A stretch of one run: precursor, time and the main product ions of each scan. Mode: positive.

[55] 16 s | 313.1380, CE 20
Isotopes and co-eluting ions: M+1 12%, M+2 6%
INTENSE [50-100%]: m/z 129.030
MODERATE [10-50%]: m/z 109.028 145.054 202.136 265.088
FAINT [0-10%]: m/z 129.059 131.071

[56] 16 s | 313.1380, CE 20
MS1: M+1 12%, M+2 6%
INTENSE [50-100%]: m/z 136.065 137.024 195.053 302.063

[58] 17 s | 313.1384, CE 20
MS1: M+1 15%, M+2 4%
INTENSE [50-100%]: m/z 211.089
MODERATE [10-50%]: m/z 106.067 115.042 116.055 117.053 141.091 145.047 148.072 177.134

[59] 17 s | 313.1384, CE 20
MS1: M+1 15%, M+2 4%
INTENSE [50-100%]: m/z 145.046 173.098

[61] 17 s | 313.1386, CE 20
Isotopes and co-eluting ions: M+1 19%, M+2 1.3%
INTENSE [50-100%]: m/z 238.092 302.048
MODERATE [10-50%]: m/z 106.065 127.040 171.095 173.079 192.062 221.119 223.127

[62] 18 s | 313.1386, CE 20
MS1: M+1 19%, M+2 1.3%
INTENSE [50-100%]: m/z 123.065 136.067 273.120
MODERATE [10-50%]: m/z 117.056 124.080 127.042 145.052 198.113 259.134

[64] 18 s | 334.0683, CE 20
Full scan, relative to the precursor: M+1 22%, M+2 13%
INTENSE [50-100%]: m/z 107.088 109.056 133.070 179.065 187.077 191.101 273.123

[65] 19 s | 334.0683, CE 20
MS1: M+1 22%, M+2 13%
INTENSE [50-100%]: m/z 117.065 117.072 121.008 134.078 165.087 165.097 201.097 213.087 241.084 244.085 255.102 256.119

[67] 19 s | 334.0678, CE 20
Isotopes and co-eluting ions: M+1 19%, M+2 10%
INTENSE [50-100%]: m/z 128.057 169.096 187.021 211.151
MODERATE [10-50%]: m/z 103.057 123.035 133.067 136.117 143.086 147.008 164.070 165.098 193.018 208.076

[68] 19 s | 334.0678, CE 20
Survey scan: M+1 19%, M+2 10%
INTENSE [50-100%]: m/z 151.118 164.045 175.094
MODERATE [10-50%]: m/z 136.065 159.121 174.090 178.089 190.982 217.130 217.161 230.089 255.098 303.177

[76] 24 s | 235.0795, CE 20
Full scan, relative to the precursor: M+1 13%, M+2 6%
INTENSE [50-100%]: m/z 189.032 189.041
MODERATE [10-50%]: m/z 103.062 115.055 127.055 128.063 129.068 141.073 147.028 157.065 169.075 173.045 176.022 190.039

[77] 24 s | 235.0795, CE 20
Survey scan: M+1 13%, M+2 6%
INTENSE [50-100%]: m/z 115.056 128.067 173.044 189.034 189.044
MODERATE [10-50%]: m/z 117.069 118.042 129.070 141.065 147.024 148.035 161.041 189.024 190.035

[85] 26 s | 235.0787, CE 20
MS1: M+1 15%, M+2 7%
INTENSE [50-100%]: m/z 189.036
MODERATE [10-50%]: m/z 103.056 115.060 117.068 128.056 128.064 141.062 141.072 147.026 173.042 173.049 189.049 190.048 191.033

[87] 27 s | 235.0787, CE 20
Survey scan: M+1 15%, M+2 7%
INTENSE [50-100%]: m/z 115.057 189.033 189.042
MODERATE [10-50%]: m/z 115.063 117.072 127.054 128.061 129.073 141.061 141.070 147.031 173.043 174.048 190.043

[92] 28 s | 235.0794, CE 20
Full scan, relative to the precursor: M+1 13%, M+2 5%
INTENSE [50-100%]: m/z 189.038
MODERATE [10-50%]: m/z 115.054 128.068 129.071 141.076 147.031 173.042 187.019 190.037
FAINT [0-10%]: m/z 127.056 131.054 137.000 169.064 175.005

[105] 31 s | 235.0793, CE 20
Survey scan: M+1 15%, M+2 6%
INTENSE [50-100%]: m/z 115.057 189.036
MODERATE [10-50%]: m/z 116.060 127.054 128.062 129.072 141.059 141.068 147.016 147.031 148.030 173.041 189.046 190.044

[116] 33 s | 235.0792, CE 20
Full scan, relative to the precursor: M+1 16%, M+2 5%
INTENSE [50-100%]: m/z 189.040
MODERATE [10-50%]: m/z 103.051 115.056 128.061 128.068 129.068 141.070 147.033 173.044 190.043
FAINT [0-10%]: m/z 127.059 129.079 159.030 191.046

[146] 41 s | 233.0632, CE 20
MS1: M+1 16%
INTENSE [50-100%]: m/z 189.039
MODERATE [10-50%]: m/z 110.021 112.001 115.057 128.064 129.074 139.058 147.030 157.062 171.029 190.042
FAINT [0-10%]: m/z 101.006 121.008 121.014

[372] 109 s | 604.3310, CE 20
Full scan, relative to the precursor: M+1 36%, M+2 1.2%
INTENSE [50-100%]: m/z 127.041 169.054 485.231 499.251
MODERATE [10-50%]: m/z 109.023 127.032 128.042 146.065 169.043 211.098 415.196 485.248 486.228 486.255

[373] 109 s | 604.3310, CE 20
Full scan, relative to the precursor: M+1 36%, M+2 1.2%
INTENSE [50-100%]: m/z 127.043 169.051 485.242 486.233
MODERATE [10-50%]: m/z 127.034 135.066 197.084 211.114 253.100 341.151 485.223 499.241 499.265 500.253

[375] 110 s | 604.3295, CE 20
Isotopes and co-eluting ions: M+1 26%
INTENSE [50-100%]: m/z 127.039 169.046 485.224 485.251 499.248
MODERATE [10-50%]: m/z 109.032 127.045 169.057 211.100 355.181 486.230 499.271 500.246 527.283

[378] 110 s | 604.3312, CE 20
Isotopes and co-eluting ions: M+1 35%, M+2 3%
INTENSE [50-100%]: m/z 485.226 499.252
MODERATE [10-50%]: m/z 127.039 163.053 169.048 197.089 211.100 235.095 253.110 296.155 383.165 485.265 486.250 528.263

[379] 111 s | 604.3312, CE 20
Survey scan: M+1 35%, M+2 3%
INTENSE [50-100%]: m/z 253.105 485.252
MODERATE [10-50%]: m/z 109.027 162.095 169.042 238.101 239.049 240.105 485.231 486.228 499.243 499.268 500.255 528.285

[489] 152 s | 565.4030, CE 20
INTENSE [50-100%]: m/z 143.084 181.100 184.075 205.107 565.407
MODERATE [10-50%]: m/z 119.087 121.098 157.099 165.088 197.137 223.147 237.162 239.183 358.761

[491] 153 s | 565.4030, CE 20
INTENSE [50-100%]: m/z 153.087 157.107 159.113 184.075 186.142
MODERATE [10-50%]: m/z 107.088 121.105 163.114 169.098 181.119 184.066 211.144 291.193 565.401

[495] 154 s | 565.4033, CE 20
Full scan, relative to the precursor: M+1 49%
INTENSE [50-100%]: m/z 184.072 207.117 565.397
MODERATE [10-50%]: m/z 145.097 163.115 165.095 172.119 173.135 181.126 186.131 195.120 218.111 233.158 473.339

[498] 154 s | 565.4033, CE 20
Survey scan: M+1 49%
INTENSE [50-100%]: m/z 184.073 565.405
MODERATE [10-50%]: m/z 121.096 135.115 145.101 157.107 171.119 181.127 209.136 221.151 273.191 358.181 425.272 460.321

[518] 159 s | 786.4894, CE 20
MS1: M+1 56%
INTENSE [50-100%]: m/z 277.181 613.433 645.484
MODERATE [10-50%]: m/z 278.182 613.469 614.456 645.458 646.479 754.471
FAINT [0-10%]: m/z 137.053 173.132 231.171 249.180 250.191

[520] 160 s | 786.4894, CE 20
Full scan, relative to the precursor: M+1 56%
INTENSE [50-100%]: m/z 277.173 645.473
MODERATE [10-50%]: m/z 137.057 221.183 613.432 613.456 614.449 615.422 646.457 754.457
FAINT [0-10%]: m/z 278.193 645.419 647.475 755.454

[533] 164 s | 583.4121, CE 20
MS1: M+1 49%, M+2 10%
INTENSE [50-100%]: m/z 107.084 119.080 145.098 147.118 157.099 165.093 169.107 209.140 221.153 491.339
MODERATE [10-50%]: m/z 143.084 172.126 175.151 277.164

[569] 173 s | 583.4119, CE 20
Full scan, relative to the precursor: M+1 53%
INTENSE [50-100%]: m/z 119.088 145.107 175.143 221.155 491.341
MODERATE [10-50%]: m/z 121.104 149.132 159.116 165.088 170.113 250.169 283.162 404.272 492.357

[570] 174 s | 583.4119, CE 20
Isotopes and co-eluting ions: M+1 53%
INTENSE [50-100%]: m/z 133.100 175.146 583.407
MODERATE [10-50%]: m/z 145.101 151.078 157.107 159.116 183.113 221.149 233.150 246.141 287.195 491.337 492.359

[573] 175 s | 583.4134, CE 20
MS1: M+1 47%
INTENSE [50-100%]: m/z 119.091 133.097 163.100 221.159 259.189 572.562 583.405
MODERATE [10-50%]: m/z 131.084 135.086 149.094 165.094 183.122 189.125 491.343

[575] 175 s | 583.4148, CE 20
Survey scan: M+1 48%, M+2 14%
INTENSE [50-100%]: m/z 107.082 109.099 119.083 133.099 183.117 221.127 221.147 583.418
MODERATE [10-50%]: m/z 137.099 147.120 159.121 169.103 209.138 323.251

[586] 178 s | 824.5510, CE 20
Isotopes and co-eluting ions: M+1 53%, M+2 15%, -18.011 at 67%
INTENSE [50-100%]: m/z 161.134 259.209 335.254 593.463 611.465 612.463
MODERATE [10-50%]: m/z 133.095 177.091 186.080 261.216 275.195 333.237 337.265 347.267

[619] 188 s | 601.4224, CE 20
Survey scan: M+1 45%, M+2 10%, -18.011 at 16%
INTENSE [50-100%]: m/z 207.117 221.150 221.162
MODERATE [10-50%]: m/z 119.083 145.099 165.088 165.095 169.102 171.117 203.143 222.156 247.165 333.237 521.357

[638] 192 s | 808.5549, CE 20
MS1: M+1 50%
INTENSE [50-100%]: m/z 335.257 351.238 611.447
MODERATE [10-50%]: m/z 133.097 202.160 259.201 333.236 335.271 336.264 387.287 512.416 612.476 667.514 667.556

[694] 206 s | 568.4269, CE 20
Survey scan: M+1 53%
INTENSE [50-100%]: m/z 119.085 121.101 133.102 145.102 157.100
MODERATE [10-50%]: m/z 105.070 107.088 131.082 143.085 147.117 171.117 175.148 260.161 338.265

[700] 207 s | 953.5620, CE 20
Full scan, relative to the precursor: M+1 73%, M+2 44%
INTENSE [50-100%]: m/z 556.197 629.226 630.227
MODERATE [10-50%]: m/z 557.203 631.232 953.574
FAINT [0-10%]: m/z 558.180 558.210 676.271

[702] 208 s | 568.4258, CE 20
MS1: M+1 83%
INTENSE [50-100%]: m/z 107.085 119.087 121.100 133.100 145.100 157.102 173.133
MODERATE [10-50%]: m/z 135.115 159.117 183.117 195.116 197.132 211.145 568.420

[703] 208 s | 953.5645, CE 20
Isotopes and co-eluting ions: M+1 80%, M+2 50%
INTENSE [50-100%]: m/z 629.219 630.231
MODERATE [10-50%]: m/z 335.259 556.196 557.202 613.482 631.219 953.571
FAINT [0-10%]: m/z 333.247 557.170 558.205 595.474 675.277 677.260

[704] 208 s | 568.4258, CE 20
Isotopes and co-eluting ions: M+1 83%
INTENSE [50-100%]: m/z 119.084 121.101 133.101 145.099 157.101 159.115 171.116
MODERATE [10-50%]: m/z 105.071 107.088 169.097 173.130 185.129 187.150 197.130

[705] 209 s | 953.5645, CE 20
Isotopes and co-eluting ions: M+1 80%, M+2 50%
INTENSE [50-100%]: m/z 335.257 613.481 629.229 630.228
MODERATE [10-50%]: m/z 261.220 336.260 337.270 556.198 557.207 595.477 614.485 631.240 953.570
FAINT [0-10%]: m/z 163.060

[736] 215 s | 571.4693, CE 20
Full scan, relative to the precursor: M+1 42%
INTENSE [50-100%]: m/z 571.477
MODERATE [10-50%]: m/z 107.083 121.101
FAINT [0-10%]: m/z 105.072 109.098 111.113 111.120 119.086 131.077 133.099 135.113 147.115 149.134 160.075

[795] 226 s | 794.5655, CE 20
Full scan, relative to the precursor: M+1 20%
INTENSE [50-100%]: m/z 335.256 336.260
MODERATE [10-50%]: m/z 109.101 135.116 261.221 262.223 337.268 596.472 613.479 614.484 615.487
FAINT [0-10%]: m/z 121.101 161.132 595.470

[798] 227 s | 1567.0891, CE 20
INTENSE [50-100%]: m/z 613.480 792.557
MODERATE [10-50%]: m/z 335.257 595.470 614.484 793.563
FAINT [0-10%]: m/z 261.221 333.241 336.259 337.272 596.477

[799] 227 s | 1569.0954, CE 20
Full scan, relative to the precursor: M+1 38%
INTENSE [50-100%]: m/z 613.479 614.483 792.558 793.559
MODERATE [10-50%]: m/z 335.256 336.260 337.271 595.469 596.474 615.488 794.564
FAINT [0-10%]: m/z 259.203 261.224 333.242

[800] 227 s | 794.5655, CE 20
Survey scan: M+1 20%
INTENSE [50-100%]: m/z 335.256 336.260
MODERATE [10-50%]: m/z 261.220 337.267 595.470 596.474 613.481 614.483 615.489
FAINT [0-10%]: m/z 109.101 121.101 135.116 262.224 338.275

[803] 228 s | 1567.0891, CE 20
INTENSE [50-100%]: m/z 613.479 792.557
MODERATE [10-50%]: m/z 335.256 595.469 614.483 793.562
FAINT [0-10%]: m/z 259.205 261.219 333.241 336.259 337.273 596.470

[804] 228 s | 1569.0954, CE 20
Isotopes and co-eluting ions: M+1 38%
INTENSE [50-100%]: m/z 613.480 614.482 792.559 793.563
MODERATE [10-50%]: m/z 335.256 336.260 337.270 595.471 615.493 794.561
FAINT [0-10%]: m/z 261.219 333.241 338.272 596.476

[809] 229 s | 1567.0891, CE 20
INTENSE [50-100%]: m/z 613.481 792.558
MODERATE [10-50%]: m/z 335.257 595.471 614.486 793.564
FAINT [0-10%]: m/z 261.222 333.242 336.258 337.271 596.477 615.484

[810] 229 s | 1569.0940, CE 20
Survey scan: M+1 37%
INTENSE [50-100%]: m/z 613.480 614.484 792.557 793.563
MODERATE [10-50%]: m/z 335.255 595.473 615.487 794.571
FAINT [0-10%]: m/z 261.222 333.241 336.258 337.274 596.472 794.516

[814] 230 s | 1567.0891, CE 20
INTENSE [50-100%]: m/z 613.481 792.559
MODERATE [10-50%]: m/z 335.257 595.472 614.480 793.562
FAINT [0-10%]: m/z 261.226 333.238 336.262 337.271 596.476

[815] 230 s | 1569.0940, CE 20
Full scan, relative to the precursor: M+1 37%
INTENSE [50-100%]: m/z 613.480 614.483 792.560
MODERATE [10-50%]: m/z 335.257 336.264 595.458 615.491 793.530 793.563 794.570
FAINT [0-10%]: m/z 261.214 333.240 337.278 596.477

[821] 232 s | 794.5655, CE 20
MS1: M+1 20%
INTENSE [50-100%]: m/z 335.255 336.261
MODERATE [10-50%]: m/z 261.215 262.227 330.289 336.238 337.268 596.481 614.490
FAINT [0-10%]: m/z 133.097 161.130 173.133 595.459 612.867

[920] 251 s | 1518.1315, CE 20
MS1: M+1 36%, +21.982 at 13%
INTENSE [50-100%]: m/z 1516.127 1518.133
MODERATE [10-50%]: m/z 184.074 758.568 759.569
FAINT [0-10%]: m/z 760.572 772.582

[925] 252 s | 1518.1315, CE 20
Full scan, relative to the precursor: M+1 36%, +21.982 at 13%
INTENSE [50-100%]: m/z 1516.123 1518.128
MODERATE [10-50%]: m/z 184.072 758.559 758.584 759.564

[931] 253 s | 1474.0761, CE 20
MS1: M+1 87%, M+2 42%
INTENSE [50-100%]: m/z 758.566
MODERATE [10-50%]: m/z 184.074 759.570 1474.081
FAINT [0-10%]: m/z 760.580

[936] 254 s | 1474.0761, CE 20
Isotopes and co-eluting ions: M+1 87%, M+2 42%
INTENSE [50-100%]: m/z 758.564
MODERATE [10-50%]: m/z 184.074 759.568 1474.077
FAINT [0-10%]: m/z 760.571

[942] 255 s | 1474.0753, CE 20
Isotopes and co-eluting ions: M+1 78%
INTENSE [50-100%]: m/z 758.568
MODERATE [10-50%]: m/z 184.075 759.569 1474.070
FAINT [0-10%]: m/z 760.575 784.584

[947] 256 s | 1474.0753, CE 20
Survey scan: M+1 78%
INTENSE [50-100%]: m/z 758.562
MODERATE [10-50%]: m/z 184.074 759.572 784.574
FAINT [0-10%]: m/z 761.789 784.599 785.585 785.612 786.581

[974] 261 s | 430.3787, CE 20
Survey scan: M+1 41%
INTENSE [50-100%]: m/z 165.092
MODERATE [10-50%]: m/z 164.084 165.066 166.095 205.097
FAINT [0-10%]: m/z 136.087 137.091 163.116 187.149 191.117 205.123 289.201

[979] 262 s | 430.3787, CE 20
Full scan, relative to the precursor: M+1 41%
INTENSE [50-100%]: m/z 165.092
MODERATE [10-50%]: m/z 164.086 166.096 430.379
FAINT [0-10%]: m/z 121.067 136.087 136.095 137.097 149.099 159.085 163.112 191.111 205.129

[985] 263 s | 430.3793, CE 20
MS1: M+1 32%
INTENSE [50-100%]: m/z 165.092
MODERATE [10-50%]: m/z 136.088 137.089 164.082 166.098 430.384
FAINT [0-10%]: m/z 105.066 121.065 137.101 149.098 164.116 191.109 205.120 297.693

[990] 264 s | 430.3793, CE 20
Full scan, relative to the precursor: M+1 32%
INTENSE [50-100%]: m/z 165.088 165.097
MODERATE [10-50%]: m/z 121.067 123.117 137.090 164.084 165.065 166.091 430.384
FAINT [0-10%]: m/z 105.075 137.104 164.073 166.100 205.134

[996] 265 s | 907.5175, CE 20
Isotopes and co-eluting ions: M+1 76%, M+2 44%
INTENSE [50-100%]: m/z 569.203 570.205 629.220
MODERATE [10-50%]: m/z 571.203 597.198 598.199 628.216 630.223 631.224 907.519
FAINT [0-10%]: m/z 541.210 542.210 599.199 601.224

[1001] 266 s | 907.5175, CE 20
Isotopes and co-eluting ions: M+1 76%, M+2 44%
INTENSE [50-100%]: m/z 569.201 570.205 629.221
MODERATE [10-50%]: m/z 571.205 597.197 598.198 628.215 630.223 631.222 907.520
FAINT [0-10%]: m/z 541.207 542.213 599.199 601.225

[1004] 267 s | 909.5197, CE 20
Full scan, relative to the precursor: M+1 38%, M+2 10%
INTENSE [50-100%]: m/z 569.200 570.204 571.202 629.221 630.223
MODERATE [10-50%]: m/z 541.205 572.204 597.197 598.200 599.199 628.214 631.221 632.225 909.517

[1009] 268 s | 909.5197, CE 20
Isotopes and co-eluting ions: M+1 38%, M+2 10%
INTENSE [50-100%]: m/z 569.201 570.205 571.201 629.220 630.222
MODERATE [10-50%]: m/z 572.202 597.195 598.199 599.196 628.213 631.224 632.224 907.520 909.518

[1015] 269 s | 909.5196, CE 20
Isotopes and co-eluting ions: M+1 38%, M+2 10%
INTENSE [50-100%]: m/z 569.200 570.203 571.205 629.219 630.223
MODERATE [10-50%]: m/z 541.204 572.202 597.192 598.198 599.198 628.213 631.222 632.221 909.519

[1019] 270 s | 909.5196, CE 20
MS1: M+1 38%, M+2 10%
INTENSE [50-100%]: m/z 569.200 570.203 571.202 629.221 630.222
MODERATE [10-50%]: m/z 542.209 572.207 597.195 598.198 599.198 628.217 631.224 632.222 909.519

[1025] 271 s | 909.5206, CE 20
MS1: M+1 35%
INTENSE [50-100%]: m/z 569.202 570.202 571.204 629.220 630.225
MODERATE [10-50%]: m/z 541.209 572.198 597.196 598.197 599.203 628.214 631.224 907.510 909.521

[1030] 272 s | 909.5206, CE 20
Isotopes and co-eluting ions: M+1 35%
INTENSE [50-100%]: m/z 569.199 570.203 629.221 630.221
MODERATE [10-50%]: m/z 571.200 572.206 597.196 598.194 599.184 628.217 631.220 632.231 907.520 909.527

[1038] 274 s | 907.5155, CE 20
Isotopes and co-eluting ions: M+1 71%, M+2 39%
INTENSE [50-100%]: m/z 569.198 629.223
MODERATE [10-50%]: m/z 541.203 570.209 571.184 597.193 628.203 630.225 631.227 907.517
FAINT [0-10%]: m/z 570.176 598.188 598.214 599.207

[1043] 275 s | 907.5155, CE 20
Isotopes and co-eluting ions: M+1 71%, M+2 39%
INTENSE [50-100%]: m/z 569.199 570.209 629.225
MODERATE [10-50%]: m/z 541.206 571.198 597.192 598.190 628.215 629.183 630.224 631.216 907.513
FAINT [0-10%]: m/z 571.175 601.223

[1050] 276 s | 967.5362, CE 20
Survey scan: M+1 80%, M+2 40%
INTENSE [50-100%]: m/z 643.200
MODERATE [10-50%]: m/z 557.201 558.223 602.226 603.244 644.195 644.229 687.261 689.217 689.250 690.254 691.232 967.527
FAINT [0-10%]: m/z 643.159

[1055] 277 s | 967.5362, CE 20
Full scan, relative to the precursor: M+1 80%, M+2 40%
INTENSE [50-100%]: m/z 643.200 644.206
MODERATE [10-50%]: m/z 602.234 602.257 603.232 615.205 644.169 645.204 689.219 689.239 690.236 691.250 921.480 967.539

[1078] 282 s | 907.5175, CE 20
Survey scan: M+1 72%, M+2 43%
INTENSE [50-100%]: m/z 569.205 629.220
MODERATE [10-50%]: m/z 541.208 570.207 571.202 601.229 628.213 630.201 630.226 631.222 907.516
FAINT [0-10%]: m/z 542.211 820.501 879.537

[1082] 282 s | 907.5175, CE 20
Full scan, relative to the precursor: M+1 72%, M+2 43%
INTENSE [50-100%]: m/z 569.203 629.220
MODERATE [10-50%]: m/z 541.203 570.205 571.203 628.212 630.225 631.229 907.515
FAINT [0-10%]: m/z 542.208 601.209 601.233 879.522 880.500

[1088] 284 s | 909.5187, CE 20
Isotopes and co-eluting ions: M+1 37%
INTENSE [50-100%]: m/z 569.197 570.203 629.219 630.223 631.222
MODERATE [10-50%]: m/z 541.202 542.209 569.218 571.207 572.205 628.188 628.219 632.218
FAINT [0-10%]: m/z 601.228

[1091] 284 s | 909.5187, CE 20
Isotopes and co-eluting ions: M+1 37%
INTENSE [50-100%]: m/z 569.203 570.202 629.220 630.221
MODERATE [10-50%]: m/z 541.206 571.202 628.214 631.224
FAINT [0-10%]: m/z 542.203 571.180 601.220 602.229 632.216 880.527

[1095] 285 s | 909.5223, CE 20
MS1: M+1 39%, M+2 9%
INTENSE [50-100%]: m/z 569.202 570.206 629.218 630.221
MODERATE [10-50%]: m/z 541.212 543.210 571.203 601.217 628.210 628.234 631.223 820.508 909.525
FAINT [0-10%]: m/z 602.224

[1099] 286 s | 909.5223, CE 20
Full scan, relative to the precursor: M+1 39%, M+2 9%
INTENSE [50-100%]: m/z 569.193 570.207 629.219 630.221 631.219
MODERATE [10-50%]: m/z 541.206 542.209 569.215 571.203 572.194 602.228 628.206 630.179
FAINT [0-10%]: m/z 820.502

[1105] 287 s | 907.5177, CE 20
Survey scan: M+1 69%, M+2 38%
INTENSE [50-100%]: m/z 569.200 629.223
MODERATE [10-50%]: m/z 570.204 571.199 601.236 628.219 630.221 631.225
FAINT [0-10%]: m/z 541.193 541.216 542.212 543.208 600.218 602.229

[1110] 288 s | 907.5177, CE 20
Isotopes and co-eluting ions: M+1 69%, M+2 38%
INTENSE [50-100%]: m/z 569.208 628.216 629.223 630.220
MODERATE [10-50%]: m/z 569.188 570.195 601.220 631.225 879.538 907.523
FAINT [0-10%]: m/z 497.169 571.202 597.185 632.212

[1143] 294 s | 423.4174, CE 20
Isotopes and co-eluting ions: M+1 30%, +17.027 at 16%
INTENSE [50-100%]: m/z 107.081 111.121 135.116 149.136 184.072 191.175
MODERATE [10-50%]: m/z 108.045 121.097 125.101 135.127 153.134 157.121 209.193 261.257

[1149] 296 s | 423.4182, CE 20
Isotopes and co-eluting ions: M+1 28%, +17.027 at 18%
INTENSE [50-100%]: m/z 109.103 111.114 405.429
MODERATE [10-50%]: m/z 107.083 109.086 121.102 135.115 143.114 149.133 149.146 185.118 199.158 387.402 407.423

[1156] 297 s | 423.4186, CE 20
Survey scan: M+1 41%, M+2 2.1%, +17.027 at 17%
INTENSE [50-100%]: m/z 405.394
MODERATE [10-50%]: m/z 107.084 111.079 111.120 113.100 115.077 123.124 135.116 157.122 163.153 164.089 184.072 187.151 405.416

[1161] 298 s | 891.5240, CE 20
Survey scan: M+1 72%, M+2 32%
INTENSE [50-100%]: m/z 555.221 614.237 615.243
MODERATE [10-50%]: m/z 556.221 583.215 616.228 616.258 891.536
FAINT [0-10%]: m/z 481.188 482.188 556.191 557.233 600.206 614.925

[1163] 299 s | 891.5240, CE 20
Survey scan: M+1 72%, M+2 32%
INTENSE [50-100%]: m/z 555.228 614.229 615.242
MODERATE [10-50%]: m/z 555.188 556.223 556.245 557.225 583.226 616.220 616.254 617.252
FAINT [0-10%]: m/z 481.197 584.230 587.256

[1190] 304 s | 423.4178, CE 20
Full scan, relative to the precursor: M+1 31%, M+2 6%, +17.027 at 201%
INTENSE [50-100%]: m/z 108.093 109.099 111.078 167.141
MODERATE [10-50%]: m/z 115.077 121.099 135.121 137.131 149.136 149.146 153.132 163.143 196.182 289.252

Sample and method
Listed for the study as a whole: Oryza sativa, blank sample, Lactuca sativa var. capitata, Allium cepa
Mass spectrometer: Waters Xevo G2 Q-Tof
This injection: growth med: soil (promix and vermiculite); organism: Glebionis coronaria; tissue: leaf, stem
Dataset: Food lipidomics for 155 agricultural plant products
